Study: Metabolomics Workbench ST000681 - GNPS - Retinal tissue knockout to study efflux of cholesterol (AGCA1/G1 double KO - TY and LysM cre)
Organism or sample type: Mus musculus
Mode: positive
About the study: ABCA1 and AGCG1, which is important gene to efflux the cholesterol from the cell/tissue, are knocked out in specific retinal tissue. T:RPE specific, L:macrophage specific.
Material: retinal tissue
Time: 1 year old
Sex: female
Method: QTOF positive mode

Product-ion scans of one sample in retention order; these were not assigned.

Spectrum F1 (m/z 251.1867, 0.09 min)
59.051; 54
117.091; 6
121.030; 21
126.066; 7
128.951; 9
135.110; 4
149.021; 60
149.057; 9
149.972; 26
157.099; 6
172.985; 16
173.086; 11
173.129; 14
179.064; 9
190.949; 10
192.018; 6
198.132; 5
205.116; 4
215.076; 6
215.126; 100
215.162; 7
251.185; 49

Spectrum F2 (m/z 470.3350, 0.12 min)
59.051; 12
175.133; 25
203.128; 18
233.173; 11
247.141; 5
251.180; 5
256.257; 5
279.180; 5
285.176; 5
367.278; 5
379.228; 6
395.262; 64
396.219; 5
396.255; 33
396.296; 12
412.247; 6
412.292; 100
412.335; 6
453.240; 4
453.285; 6
453.311; 31
470.331; 89

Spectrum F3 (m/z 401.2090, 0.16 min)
59.062; 50
88.113; 35
149.024; 42
191.130; 13
205.089; 12
209.080; 17
235.144; 24
237.109; 15
241.117; 14
247.164; 15
258.973; 11
279.160; 38
279.175; 17
289.199; 60
293.182; 26
293.206; 14
306.186; 19
307.177; 12
307.212; 43
324.208; 100
324.238; 58
324.318; 14

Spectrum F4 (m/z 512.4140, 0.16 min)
101.060; 15
133.086; 32
159.066; 9
177.110; 11
205.089; 9
275.184; 10
279.177; 14
289.201; 13
293.208; 16
307.209; 22
324.193; 10
324.210; 19
324.229; 22
324.250; 13
327.199; 72
401.171; 8
401.212; 100
401.265; 13
401.330; 15
401.350; 25
495.374; 10
512.416; 84

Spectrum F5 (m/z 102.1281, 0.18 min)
60.044; 100
60.079; 45

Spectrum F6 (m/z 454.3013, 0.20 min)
101.061; 13
175.134; 14
233.174; 12
245.142; 5
251.189; 6
309.225; 5
327.291; 7
407.253; 7
413.265; 6
425.311; 100
442.253; 4
442.299; 6
442.337; 91
454.300; 90

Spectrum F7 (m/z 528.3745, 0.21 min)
59.050; 4
87.047; 4
175.132; 15
203.127; 8
217.141; 4
233.176; 8
250.177; 5
261.163; 4
407.261; 6
413.262; 9
425.313; 51
437.273; 5
442.285; 4
442.336; 44
454.250; 10
454.304; 85
454.342; 11
511.339; 16
511.364; 5
511.473; 4
528.372; 100

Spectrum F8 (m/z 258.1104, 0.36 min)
60.080; 9
86.092; 18
98.979; 4
104.102; 100
124.993; 91
184.063; 77

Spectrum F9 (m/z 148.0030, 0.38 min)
58.068; 10
60.084; 39
89.039; 9
130.105; 6
132.077; 100
148.003; 54

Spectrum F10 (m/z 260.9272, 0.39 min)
80.948; 5
96.922; 100
112.895; 75
120.965; 13
148.113; 20
152.023; 17
162.111; 10
162.144; 5
162.154; 5
163.977; 16
169.988; 18
170.032; 41
174.146; 8
192.014; 31
192.121; 30
192.138; 5
192.162; 15
260.930; 30

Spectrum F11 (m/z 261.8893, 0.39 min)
96.922; 16
114.891; 73
148.111; 25
149.996; 18
152.021; 33
162.112; 18
162.147; 22
163.973; 19
164.004; 16
169.986; 37
170.033; 100
179.977; 22
179.989; 20
180.004; 16
185.961; 47
187.954; 29
192.013; 76
192.121; 66
192.159; 50
201.935; 81
203.933; 67
261.891; 48

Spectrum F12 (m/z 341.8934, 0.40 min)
136.061; 5
185.960; 19
186.828; 6
186.995; 6
201.932; 38
202.936; 7
202.968; 100
242.077; 6
244.078; 6
260.929; 5
267.960; 6
268.104; 30
284.807; 11
284.972; 68
285.104; 31
301.133; 4
341.890; 6

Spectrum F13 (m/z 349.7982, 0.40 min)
112.898; 8
185.960; 54
192.013; 11
201.931; 93
202.938; 7
202.968; 100
207.985; 9
242.078; 7
244.077; 9
260.935; 7
267.960; 16
268.104; 32
275.859; 6
284.811; 9
284.971; 83
285.083; 8
285.099; 9
285.119; 10
301.140; 14
341.899; 10
342.107; 18
349.803; 8

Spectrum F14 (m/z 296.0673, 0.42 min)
87.046; 4
104.108; 9
114.893; 6
133.066; 5
136.941; 5
147.093; 8
149.023; 98
175.126; 6
205.085; 13
212.973; 35
213.972; 4
236.992; 18
242.008; 5
242.082; 17
252.149; 10
279.131; 4
279.161; 11
279.182; 4
296.066; 100

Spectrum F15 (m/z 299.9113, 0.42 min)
136.083; 5
149.023; 29
201.934; 100
212.970; 7
236.994; 6
252.149; 4
279.171; 5
294.870; 12
295.015; 60
295.093; 13
295.132; 15
296.014; 13
296.066; 38
296.212; 39
299.913; 14

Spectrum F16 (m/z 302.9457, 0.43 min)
122.926; 5
136.941; 40
138.939; 100
201.935; 19
202.972; 12
218.943; 75
220.941; 27
295.015; 11
296.072; 5
296.213; 9
300.948; 51
301.070; 5
301.106; 12
301.140; 97
302.946; 19

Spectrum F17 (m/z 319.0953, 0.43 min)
136.940; 11
138.938; 25
201.934; 1
218.943; 10
220.941; 12
236.915; 5
295.019; 1
296.069; 1
296.213; 1
300.947; 5
301.104; 2
301.142; 10
302.945; 2
303.116; 19
319.096; 100

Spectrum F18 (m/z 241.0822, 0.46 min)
59.065; 7
69.078; 10
98.974; 59
119.081; 9
120.924; 100
121.103; 10
123.077; 35
123.850; 13
125.059; 13
128.088; 10
139.114; 10
139.997; 12
140.005; 71
153.060; 7
158.013; 40
163.119; 7
167.110; 22
177.035; 8
177.163; 15
181.020; 16
198.984; 12
223.129; 13

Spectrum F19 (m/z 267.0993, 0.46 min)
123.078; 5
135.077; 6
137.092; 10
139.074; 5
157.088; 5
158.015; 5
195.148; 5
198.987; 5
199.095; 5
203.177; 5
209.116; 5
241.082; 24
241.129; 9
241.184; 9
249.179; 8
255.066; 17
255.101; 80
255.139; 13
255.158; 16
255.188; 7
255.212; 10
267.100; 100

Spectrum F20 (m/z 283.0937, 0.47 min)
119.050; 5
120.090; 5
135.079; 13
147.110; 6
158.015; 6
168.948; 4
176.015; 7
195.134; 6
198.988; 6
241.084; 5
249.191; 8
255.058; 8
255.103; 44
255.133; 15
255.153; 11
255.210; 5
267.061; 9
267.097; 100
267.137; 18
267.160; 22
267.186; 6
283.093; 82

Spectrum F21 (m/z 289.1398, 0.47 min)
181.070; 5
221.147; 3
237.145; 4
241.077; 5
241.155; 4
249.191; 4
255.072; 4
255.101; 23
255.142; 4
255.159; 7
255.209; 5
265.175; 4
265.213; 3
267.100; 53
267.131; 4
267.151; 11
267.167; 6
283.096; 42
283.130; 67
283.178; 7
283.223; 9
289.140; 100

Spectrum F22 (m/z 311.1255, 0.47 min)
112.897; 3
114.890; 5
135.079; 6
136.943; 4
153.056; 5
191.049; 3
191.110; 3
209.118; 31
212.865; 5
237.110; 21
255.110; 17
255.158; 4
267.100; 18
267.153; 14
283.091; 22
283.133; 24
283.178; 4
283.220; 3
289.087; 16
289.141; 56
289.201; 3
311.124; 100

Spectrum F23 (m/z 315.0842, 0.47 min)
59.062; 23
153.055; 6
191.104; 4
209.117; 27
237.112; 21
237.191; 4
255.120; 10
267.097; 11
267.155; 4
283.096; 18
283.129; 16
289.078; 5
289.141; 40
293.180; 5
311.088; 8
311.127; 100
311.180; 37
311.273; 6
315.083; 68

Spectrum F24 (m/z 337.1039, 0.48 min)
59.063; 10
218.945; 8
311.124; 6
315.090; 8
317.114; 100
327.122; 41
327.158; 20

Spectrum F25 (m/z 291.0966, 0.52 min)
133.066; 6
135.079; 33
147.065; 9
149.023; 24
150.026; 30
151.027; 34
157.050; 4
207.095; 7
228.133; 5
253.083; 4
253.122; 7
277.084; 100
277.135; 12
277.189; 5
281.118; 42
281.142; 59
281.169; 16

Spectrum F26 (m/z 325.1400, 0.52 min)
135.080; 7
149.023; 8
150.029; 16
151.026; 19
157.055; 5
160.902; 7
175.123; 6
176.128; 8
207.099; 5
209.113; 7
242.144; 9
253.120; 8
256.200; 5
277.087; 100
280.190; 5
281.145; 91
281.208; 9
291.099; 28
291.147; 31
291.199; 11
291.257; 7
325.142; 73

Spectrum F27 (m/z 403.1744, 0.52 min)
59.063; 5
119.050; 28
151.028; 6
176.126; 8
253.144; 4
277.085; 34
281.139; 23
281.183; 14
283.119; 9
291.102; 8
291.128; 9
291.155; 7
291.191; 5
325.105; 11
325.143; 42
325.177; 9
325.195; 4
325.248; 100

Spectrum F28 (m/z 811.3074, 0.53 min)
267.123; 9
369.172; 5
387.180; 82
397.174; 5
404.206; 14
409.163; 100
425.137; 66
453.170; 16

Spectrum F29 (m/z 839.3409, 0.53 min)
409.163; 4
425.137; 39
453.167; 100
839.343; 21

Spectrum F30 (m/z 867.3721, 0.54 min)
451.731; 5
453.167; 100
454.059; 13
454.253; 5
454.395; 22
454.723; 18
454.883; 16
455.065; 9
867.372; 36

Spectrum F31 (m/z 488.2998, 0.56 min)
74.098; 14
455.167; 25
473.263; 100
485.258; 5
488.300; 21

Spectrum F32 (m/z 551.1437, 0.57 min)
453.167; 100
455.168; 11
473.264; 40
488.300; 16
551.140; 7

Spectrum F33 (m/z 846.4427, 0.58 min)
119.085; 14
135.080; 6
281.138; 15
295.118; 5
397.202; 5
415.211; 100
432.238; 59
846.444; 41

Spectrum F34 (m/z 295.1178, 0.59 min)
119.085; 4
121.100; 6
133.062; 100
149.023; 12
151.076; 4
151.112; 6
155.015; 20
229.152; 4
247.077; 57
247.133; 14
277.209; 18
277.222; 14
295.116; 25

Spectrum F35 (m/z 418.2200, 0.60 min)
119.085; 100
120.089; 96
121.092; 34
122.094; 5
133.064; 23
135.080; 11
136.083; 13
149.028; 6
155.017; 6
247.079; 17
247.132; 4
277.137; 5
277.216; 17
295.109; 6
295.125; 14
295.166; 6
295.210; 5
418.222; 53

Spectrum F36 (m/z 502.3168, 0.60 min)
88.112; 45
437.194; 100
502.316; 85

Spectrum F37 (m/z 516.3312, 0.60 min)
102.127; 34
437.194; 41
502.316; 100
516.330; 32

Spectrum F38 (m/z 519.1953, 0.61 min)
437.192; 100
502.314; 85
516.327; 45
519.193; 9

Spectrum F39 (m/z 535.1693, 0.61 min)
437.193; 41
453.166; 100
502.313; 16
516.332; 9
519.325; 10
535.166; 9

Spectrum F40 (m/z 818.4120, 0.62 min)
119.085; 12
281.137; 7
387.182; 26
404.206; 15
415.210; 100
432.237; 62
437.192; 15
453.167; 83
502.317; 6
535.166; 8
818.412; 27

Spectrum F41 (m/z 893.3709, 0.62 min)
281.139; 5
387.182; 25
404.206; 11
415.211; 100
432.236; 53
453.167; 59
454.168; 4
479.163; 43
818.411; 25
893.367; 19

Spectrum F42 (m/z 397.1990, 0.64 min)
119.086; 100
133.066; 7
263.131; 4
353.079; 80
353.177; 4
397.201; 72

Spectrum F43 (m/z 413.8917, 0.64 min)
119.086; 8
133.064; 4
263.125; 5
353.079; 51
397.202; 100
397.254; 5

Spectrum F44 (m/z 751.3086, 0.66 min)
337.106; 8
437.195; 100
453.169; 98
751.315; 12

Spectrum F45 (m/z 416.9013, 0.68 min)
119.085; 100
120.088; 68
121.092; 18
135.080; 12
136.082; 9
357.280; 20
410.327; 6

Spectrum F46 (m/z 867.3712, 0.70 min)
451.731; 7
453.167; 100
454.058; 20
454.253; 6
454.395; 29
454.721; 35
454.883; 19
455.063; 11
867.373; 33

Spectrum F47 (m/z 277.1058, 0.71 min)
55.054; 21
69.037; 8
127.038; 8
127.046; 11
133.065; 100
135.077; 11
277.109; 25

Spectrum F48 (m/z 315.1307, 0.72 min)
133.065; 36
135.080; 55
147.064; 12
149.021; 11
149.058; 100
150.025; 14
151.028; 19
277.107; 8
281.138; 56
281.253; 15

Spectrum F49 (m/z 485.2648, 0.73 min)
71.061; 30
119.084; 14
133.069; 5
135.079; 28
281.137; 14
415.210; 66
443.207; 62
460.265; 100
485.265; 21

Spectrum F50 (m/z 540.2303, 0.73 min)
119.084; 20
125.105; 7
126.104; 8
135.080; 19
281.138; 14
415.210; 78
443.210; 63
460.195; 5
460.225; 6
460.266; 100
460.318; 4
485.177; 98
485.261; 29
485.295; 10
540.223; 10

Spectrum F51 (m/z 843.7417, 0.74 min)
135.080; 6
281.143; 11
413.197; 5
415.213; 91
443.206; 52
453.164; 5
456.183; 4
460.268; 100
460.325; 9
485.169; 81
485.265; 34
485.318; 5
540.243; 45
540.375; 5
540.406; 7
540.441; 7

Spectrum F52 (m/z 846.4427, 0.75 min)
119.085; 12
135.079; 5
281.137; 14
397.200; 4
415.210; 100
432.237; 50
846.442; 37

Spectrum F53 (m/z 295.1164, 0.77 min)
133.063; 22
230.248; 20
242.247; 28
290.268; 100
295.119; 7

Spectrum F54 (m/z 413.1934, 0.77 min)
133.063; 11
175.015; 33
231.076; 5
275.066; 12
279.121; 5
331.130; 94
387.192; 100
404.222; 4
413.198; 5

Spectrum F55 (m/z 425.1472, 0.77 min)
133.062; 10
175.015; 15
231.078; 4
263.125; 4
275.067; 7
279.121; 7
331.127; 91
387.194; 100
413.197; 10
425.147; 79

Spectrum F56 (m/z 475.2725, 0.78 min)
59.063; 6
456.168; 16
473.264; 100
475.277; 20

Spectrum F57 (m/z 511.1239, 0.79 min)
452.174; 6
453.166; 5
456.169; 12
473.265; 100
475.150; 5
475.284; 35
494.212; 8

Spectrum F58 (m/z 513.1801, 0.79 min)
319.083; 4
379.106; 8
437.190; 4
452.166; 11
453.162; 29
456.170; 14
471.166; 10
473.263; 100
475.140; 4
475.284; 30
494.212; 13
511.127; 6
511.276; 4
513.178; 80

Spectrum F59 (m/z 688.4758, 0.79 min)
251.063; 4
274.273; 47
307.082; 4
337.100; 7
379.103; 8
452.170; 9
453.162; 30
456.175; 10
471.168; 16
473.263; 64
475.283; 21
494.211; 11
511.125; 4
511.254; 5
513.177; 100
688.475; 5

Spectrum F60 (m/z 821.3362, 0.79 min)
274.274; 33
407.139; 11
407.178; 12
437.192; 17
453.165; 100
471.168; 6
473.266; 21
475.280; 10
513.177; 36
688.519; 5

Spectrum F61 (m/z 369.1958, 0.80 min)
55.056; 6
83.050; 19
133.062; 6
133.105; 5
175.014; 10
227.049; 5
257.059; 15
313.119; 100

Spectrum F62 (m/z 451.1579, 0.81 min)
331.134; 5
395.099; 4
430.233; 8
437.194; 100
447.209; 14
447.266; 5
451.160; 23

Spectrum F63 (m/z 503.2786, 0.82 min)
88.112; 16
89.115; 5
331.128; 5
395.102; 6
451.168; 12
453.168; 100
487.275; 8
493.213; 9
